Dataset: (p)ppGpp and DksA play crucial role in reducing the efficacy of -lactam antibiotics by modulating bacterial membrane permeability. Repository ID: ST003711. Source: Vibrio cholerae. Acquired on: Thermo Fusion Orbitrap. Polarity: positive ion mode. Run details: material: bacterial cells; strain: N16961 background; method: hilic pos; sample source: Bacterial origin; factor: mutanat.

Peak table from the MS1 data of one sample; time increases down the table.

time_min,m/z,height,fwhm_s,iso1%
6.82,133.0860,6.1e3,35,-
6.82,520.6295,6.0e3,12,-
6.82,142.0350,5.6e3,30,-
6.85,279.0934,5.7e4,255,22
6.85,419.3157,5.6e4,72,-
6.85,215.2231,4.4e4,37,-
6.85,215.1754,3.4e4,9,-
6.85,237.0904,2.9e4,9,-
6.85,149.0234,2.4e4,94,-
6.85,270.8105,2.2e4,30,-
6.85,158.0125,2.1e4,39,-
6.85,277.2652,1.8e4,124,-
6.85,306.7872,1.5e4,18,-
6.85,254.8365,1.1e4,16,-
6.85,322.7612,9.4e3,28,-
6.85,324.7585,8.4e3,28,-
6.85,187.1264,7.2e3,30,-
6.85,132.0656,7.0e3,34,-
6.85,99.0806,6.7e3,35,-
6.85,436.6472,6.7e3,16,-
6.85,466.6995,6.5e3,9,-
6.85,392.7669,5.7e3,12,-
6.85,348.7590,5.6e3,11,-
6.88,163.1329,4.4e4,69,8
6.88,308.2432,3.2e4,346,22
6.88,273.2424,2.5e4,60,-
6.88,146.1652,1.2e4,30,-
6.88,283.2245,1.0e4,34,-
6.88,292.2200,8.1e3,48,-
6.88,89.0598,7.3e3,37,-
6.88,215.1254,6.7e3,34,-
6.88,290.2690,6.3e3,37,-
6.88,139.9147,6.0e3,27,-
6.88,422.6704,5.9e3,12,-
6.88,122.0894,5.4e3,32,-
6.88,366.7250,5.2e3,14,-
6.91,689.2112,8.4e4,9,-
6.91,779.1177,4.7e4,7,-
6.91,841.1181,3.7e4,9,-
6.91,89.1075,3.3e4,20,-
6.91,649.2188,3.3e4,7,-
6.91,229.0585,3.1e4,9,-
6.91,781.1145,2.1e4,7,-
6.91,682.2407,1.6e4,7,-
6.91,129.1023,1.4e4,12,-
6.91,79.0214,1.2e4,53,-
6.91,205.0860,1.0e4,39,-
6.91,173.0921,8.0e3,12,-
6.91,743.1410,7.8e3,7,-
6.91,186.8283,7.4e3,18,-
6.91,293.1748,7.3e3,51,-
6.91,274.8265,6.3e3,12,-
6.91,172.1444,6.1e3,9,-
6.91,235.1904,5.4e3,41,-
6.94,72.0809,5.4e4,27,-
6.94,293.2880,3.3e4,129,-
6.94,763.1437,2.8e4,7,-
6.94,85.1013,2.0e4,58,-
6.94,267.0144,1.7e4,7,-
6.94,123.0554,1.5e4,65,-
6.94,199.1693,1.3e4,43,-
6.94,131.0816,1.1e4,53,-
6.94,384.6963,1.1e4,18,-
6.94,251.0405,9.6e3,7,-
6.94,280.1625,9.4e3,53,-
6.94,853.0502,8.8e3,7,-
6.94,104.9924,7.8e3,34,-
6.94,195.1228,7.7e3,39,-
6.94,282.2217,6.9e3,39,-
6.94,116.0166,6.9e3,37,-
6.94,537.1660,5.9e3,34,-
6.94,98.0714,5.9e3,32,-
6.97,289.2738,2.4e4,90,-
6.97,297.2398,1.4e4,34,-
6.97,445.1201,1.4e4,37,-
6.97,96.9219,1.1e4,21,-
6.97,610.1845,9.9e3,53,-
6.97,354.2851,9.1e3,41,-
6.97,115.0755,6.8e3,44,-
6.97,416.2149,6.7e3,39,-
6.97,246.7841,6.3e3,14,-
6.97,244.7870,5.9e3,14,-
6.97,276.1960,5.5e3,25,-
6.97,306.2429,5.4e3,7,-
6.97,255.2431,5.2e3,7,-
7.00,286.7844,3.0e4,21,-
7.00,322.2953,2.9e4,295,19
7.00,249.0635,1.9e4,9,-
7.00,308.7665,1.6e4,20,-
7.00,310.7639,1.6e4,16,-
7.00,288.7820,1.6e4,28,-
7.00,360.7170,1.5e4,27,-
7.00,362.7144,1.5e4,20,-
7.00,287.2217,1.4e4,50,-
7.00,226.8208,1.0e4,18,-
7.00,262.7581,1.0e4,14,-
7.00,366.7307,8.7e3,12,-
7.00,276.2534,8.3e3,46,-
7.00,228.8180,8.1e3,18,-
7.00,318.7248,7.8e3,14,-
7.00,408.7228,7.3e3,12,-
7.00,327.0082,6.2e3,30,-
7.03,324.7404,3.1e4,7,-
7.03,326.7379,2.2e4,7,-
7.03,242.7948,1.9e4,14,-
7.03,290.8004,1.9e4,7,-
7.03,216.8678,1.9e4,7,-
7.03,380.7069,1.5e4,5,-
7.03,244.7920,1.4e4,11,-
7.03,400.6705,1.3e4,18,-
7.03,372.7461,1.2e4,5,-
7.03,292.7981,1.0e4,12,-
7.03,398.6729,9.9e3,16,-
7.03,386.7407,6.6e3,20,-
7.06,476.7441,6.6e4,12,-
7.06,306.7742,6.1e4,11,-
7.06,250.8078,5.8e4,14,-
7.06,414.7438,4.9e4,11,-
7.06,388.7200,4.5e4,11,-
7.06,638.7009,4.2e4,11,-
7.06,350.7641,3.8e4,11,-
7.06,450.7204,3.8e4,11,-
7.06,308.7720,3.3e4,11,-
7.06,650.6328,3.2e4,11,-
7.06,390.7178,2.8e4,11,-
7.06,168.8622,2.6e4,12,-
7.06,252.8057,2.5e4,14,-
7.06,452.7182,2.4e4,11,-
7.06,614.6750,2.3e4,11,-
7.06,294.9294,2.2e4,14,-
7.06,352.7618,2.2e4,11,-
7.06,453.1675,2.1e4,14,-
7.06,169.0374,1.9e4,16,-
7.06,315.2122,1.5e4,14,-
7.06,196.9524,9.6e3,21,-
7.09,376.7879,9.1e4,12,-
7.09,276.8316,7.8e4,12,-
7.09,412.7646,7.7e4,11,-
7.09,316.7857,6.2e4,11,-
7.09,370.7538,3.1e4,9,-
7.09,378.7861,2.8e4,14,-
7.09,674.6775,2.7e4,9,-
7.09,636.7219,2.5e4,9,-
7.09,278.8297,2.3e4,11,-
7.09,448.7414,2.3e4,9,-
7.09,338.8320,2.2e4,11,-
7.09,536.7653,1.8e4,9,-
7.09,116.8910,1.7e4,12,-
7.09,317.1150,1.5e4,12,-
7.09,514.7187,9.0e3,9,-
7.12,234.8334,8.4e4,11,-
7.12,176.8923,8.3e4,9,-
7.12,234.8394,8.0e4,11,-
7.12,348.7849,7.9e4,11,-
7.12,670.7189,7.9e4,7,-
7.12,614.7891,6.8e4,7,-
7.12,456.7905,6.6e4,7,-
7.12,304.8629,6.6e4,7,-
7.12,271.1306,6.3e4,14,17
7.12,608.7186,6.0e4,7,-
7.12,474.7651,5.8e4,11,-
7.12,137.0338,5.0e4,9,-
7.12,446.7622,4.9e4,7,-
7.12,634.7610,4.9e4,7,-
7.12,534.8049,4.8e4,7,-
7.12,322.8748,4.8e4,7,-
7.12,376.8069,4.5e4,9,-
7.12,430.7934,4.3e4,7,-
7.12,474.8022,4.2e4,7,-
7.15,310.8473,9.0e4,9,-
7.15,670.7379,8.7e4,7,-
7.15,388.8606,8.7e4,11,-
7.15,428.7959,8.4e4,7,-
7.15,140.9364,8.0e4,9,-
7.15,180.8715,7.9e4,11,-
7.15,488.8361,7.8e4,7,-
7.15,474.7831,7.6e4,9,-
7.15,768.6957,7.6e4,7,-
7.15,570.7625,7.3e4,7,-
7.15,432.8504,7.1e4,9,-
7.15,124.9227,7.0e4,9,-
7.15,266.8392,6.7e4,9,-
7.15,276.8504,6.4e4,9,-
7.15,376.8257,6.0e4,7,-
7.15,138.9195,5.1e4,11,-
7.15,406.8267,5.0e4,7,-
7.15,770.6942,5.0e4,7,-
7.15,336.8716,4.9e4,9,-
7.15,654.7432,4.5e4,7,-
7.15,194.9048,4.5e4,9,-
7.15,114.8939,4.0e4,12,-
7.15,610.8513,4.0e4,9,-
7.15,414.7625,3.8e4,11,-
7.15,360.8123,3.6e4,9,-
7.15,268.8367,3.5e4,9,-
7.15,458.7894,3.4e4,9,-
7.15,214.8499,3.0e4,44,-
7.15,210.8727,2.9e4,9,-
7.15,483.0757,2.8e4,12,-
7.15,610.6971,2.7e4,9,-
7.15,79.9899,2.6e4,11,-
7.15,556.7664,2.1e4,9,-
7.15,656.7229,1.7e4,9,-
7.15,414.2154,1.1e4,16,-
7.18,512.8746,8.6e4,9,-
7.18,231.0994,6.1e4,14,-
7.18,552.8096,3.6e4,9,-
7.18,658.7023,1.2e4,11,-
7.18,343.2246,8.9e3,11,-
7.21,204.9276,8.1e4,5,-
7.21,454.8324,8.1e4,9,-
7.21,470.8639,2.2e4,9,-
7.23,72.0809,5.2e4,5,-
7.26,542.9274,6.5e4,16,-
7.26,142.9481,6.0e4,11,-
7.26,504.8881,5.2e4,7,-
7.29,832.9007,8.9e4,7,-
7.29,164.9300,8.5e4,11,-
7.29,728.9154,8.4e4,9,-
7.29,656.9137,7.8e4,12,-
7.29,810.9185,7.4e4,14,-
7.29,646.9127,7.4e4,9,-
7.29,202.9435,6.1e4,9,-
7.29,624.9304,6.0e4,11,-
7.29,574.9107,5.9e4,7,-
7.29,492.9078,5.9e4,7,-
7.29,602.9226,5.8e4,16,-
7.29,510.9379,5.8e4,12,-
7.29,460.9242,5.5e4,16,-
7.29,706.9335,5.0e4,14,-
7.29,599.9379,5.0e4,12,-
7.29,246.9330,4.7e4,16,-
7.29,187.0264,4.1e4,9,-
7.29,788.9366,3.5e4,12,-
7.29,328.9361,3.5e4,16,-
7.29,162.9509,3.2e4,16,-
7.29,870.9398,3.2e4,12,-
7.29,482.9426,2.9e4,12,-
7.29,82.9450,2.7e4,18,-
7.29,130.9578,2.5e4,18,-
7.29,366.9499,2.5e4,12,-
7.29,466.9111,2.2e4,7,-
7.32,678.9299,9.1e4,12,-
7.32,240.9672,8.6e4,14,-
7.32,779.9182,8.4e4,7,-
7.32,596.9272,8.4e4,12,-
7.32,849.9408,8.3e4,9,65
7.32,551.4511,8.3e4,12,-
7.32,633.4542,8.2e4,11,-
7.32,80.9480,8.0e4,19,-
7.32,592.4527,7.6e4,11,-
7.32,727.4379,7.3e4,11,76
7.32,615.9121,7.3e4,12,-
7.32,820.9198,6.9e4,11,-
7.32,707.9484,6.9e4,9,-
7.32,543.9417,6.7e4,7,-
7.32,432.9215,6.5e4,16,-
7.32,625.9447,6.5e4,11,-
7.32,742.9673,6.3e4,12,-
7.32,584.9432,5.4e4,11,-
7.32,645.4349,4.8e4,12,-
7.32,902.9226,4.8e4,11,-
7.32,686.4363,4.7e4,12,-
7.32,492.9426,4.6e4,12,-
7.32,502.9711,4.4e4,12,-
7.32,328.9542,4.3e4,12,-
7.32,604.4330,4.3e4,12,-
7.32,630.9174,4.2e4,12,-
7.32,268.7403,3.7e4,9,-
7.32,801.9316,3.5e4,11,-
7.32,952.9439,3.0e4,12,-
7.32,448.9528,2.4e4,12,-
7.32,186.8458,2.4e4,14,-
7.32,481.4287,2.3e4,12,-
7.35,950.9640,9.0e4,12,-
7.35,797.4607,8.8e4,9,-
7.35,555.9676,8.6e4,9,-
7.35,666.9460,8.4e4,12,-
7.35,789.9509,8.3e4,9,-
7.35,268.9442,8.0e4,12,-
7.35,934.9690,8.0e4,11,-
7.35,748.9491,7.5e4,9,-
7.35,838.4618,7.4e4,9,-
7.35,684.4884,7.3e4,9,-
7.35,760.9323,7.3e4,12,-
7.35,567.9486,6.1e4,11,-
7.35,186.9642,5.7e4,12,-
7.35,502.9402,5.6e4,12,-
7.35,215.1254,5.6e4,25,-
7.35,809.4409,5.5e4,9,110
7.35,492.9600,5.4e4,11,-
7.35,269.0515,5.4e4,11,-
7.35,830.9526,5.3e4,9,-
7.35,931.9445,5.2e4,9,-
7.35,794.9236,5.1e4,12,-
7.35,573.4645,4.9e4,9,-
7.35,643.4871,4.9e4,7,-
7.35,404.9732,4.7e4,12,-
7.35,712.9204,4.7e4,12,-
7.35,737.4704,4.4e4,7,-
7.35,649.9514,4.4e4,9,-
7.35,527.9779,4.1e4,9,-
7.35,598.9908,3.9e4,12,-
7.35,486.9766,3.8e4,11,-
7.35,434.9841,3.7e4,12,-
7.35,868.9604,3.6e4,12,-
7.35,924.9393,3.5e4,9,-
7.35,555.0001,3.4e4,9,-
7.35,547.4577,3.3e4,12,-
7.35,269.0461,3.1e4,7,-
7.35,322.9702,3.1e4,11,-
7.35,891.4442,2.9e4,9,110
7.35,608.9358,2.8e4,12,-
7.38,993.0104,9.0e4,9,-
7.38,859.9736,8.8e4,9,-
7.38,867.4831,8.8e4,9,-
7.38,937.0039,8.8e4,7,-
7.38,884.0218,8.7e4,7,-
7.38,638.5140,8.4e4,7,-
7.38,679.5156,8.3e4,7,-
7.38,754.0090,8.1e4,7,-
7.38,855.5023,7.7e4,7,-
7.38,486.4884,7.6e4,11,-
7.38,900.9758,7.4e4,9,-
7.38,561.4837,7.2e4,9,-
7.38,908.4843,6.7e4,7,-
7.38,896.5036,6.7e4,7,-
7.38,836.0116,6.4e4,7,-
7.38,879.4632,6.1e4,9,-
7.38,520.4820,6.0e4,9,-
7.38,725.4895,5.9e4,7,-
7.38,637.9707,5.6e4,9,-
7.38,888.9938,5.6e4,7,-
7.38,410.9570,5.6e4,12,-
7.38,807.4929,5.4e4,7,-
7.38,270.9775,4.6e4,16,-
7.38,467.1021,4.4e4,19,-
7.38,614.4663,3.9e4,9,-
7.38,104.9821,3.7e4,14,-
7.38,574.9632,3.6e4,7,-
7.38,185.1148,2.9e4,16,-
7.38,269.2580,2.9e4,12,-
7.41,270.1749,7.6e4,11,-
7.41,267.8300,7.6e4,11,-
7.41,269.0547,6.4e4,7,-
7.41,645.9361,5.3e4,12,-
7.41,617.4799,4.9e4,9,-
7.41,833.9662,4.9e4,7,-
7.41,598.9689,4.7e4,12,-
7.41,187.0279,4.4e4,9,-
7.41,920.4655,4.4e4,7,-
7.41,228.9921,4.1e4,16,-
7.41,105.0061,3.7e4,9,-
7.41,105.0024,3.4e4,14,-
7.44,681.9407,8.8e4,12,-
7.44,669.9600,8.7e4,12,-
7.44,800.9522,8.5e4,14,-
7.44,722.9420,8.0e4,12,-
7.44,882.9554,7.1e4,7,-
7.44,558.9365,6.8e4,12,-
7.44,516.9661,6.5e4,14,-
7.44,255.1567,6.1e4,18,-
7.44,640.9393,5.4e4,12,-
7.44,129.9569,5.1e4,18,-
7.44,260.9279,2.9e4,7,-
7.47,438.9165,8.0e4,7,-
7.47,132.9050,7.9e4,5,-
7.47,382.9494,7.7e4,7,-
7.47,520.9195,7.0e4,16,-
7.47,348.9262,5.8e4,5,-
7.50,226.9046,8.1e4,5,-
7.50,292.8764,7.8e4,5,-
7.50,290.8843,6.1e4,7,-
7.50,146.9256,5.5e4,9,-
7.50,340.8820,5.4e4,5,-
7.50,258.9358,3.3e4,7,-
7.50,324.9076,3.1e4,5,-
7.50,226.9306,2.8e4,5,-
7.50,294.8736,2.7e4,5,-
7.50,186.9121,2.5e4,7,-
7.50,180.9784,2.3e4,12,-
7.50,220.9414,2.2e4,9,-
7.50,262.9815,2.2e4,7,-
7.50,273.1672,2.1e4,11,-
7.50,282.8970,1.9e4,11,-
7.50,284.8891,1.9e4,11,-
7.53,184.9200,8.5e4,9,-
7.53,242.8786,5.1e4,9,-
7.53,348.8688,2.0e4,9,-
7.53,348.8430,1.9e4,7,-
7.53,454.8332,1.8e4,5,-
7.53,324.8817,1.7e4,7,-
7.53,310.8476,1.6e4,7,-
7.53,274.2741,1.5e4,92,-
7.53,372.8301,1.3e4,9,-
7.53,283.0191,9.9e3,16,-
7.53,286.8685,9.7e3,9,-
7.53,434.8303,9.4e3,7,-
7.53,80.9539,8.1e3,12,-
7.53,242.9045,7.9e3,18,-
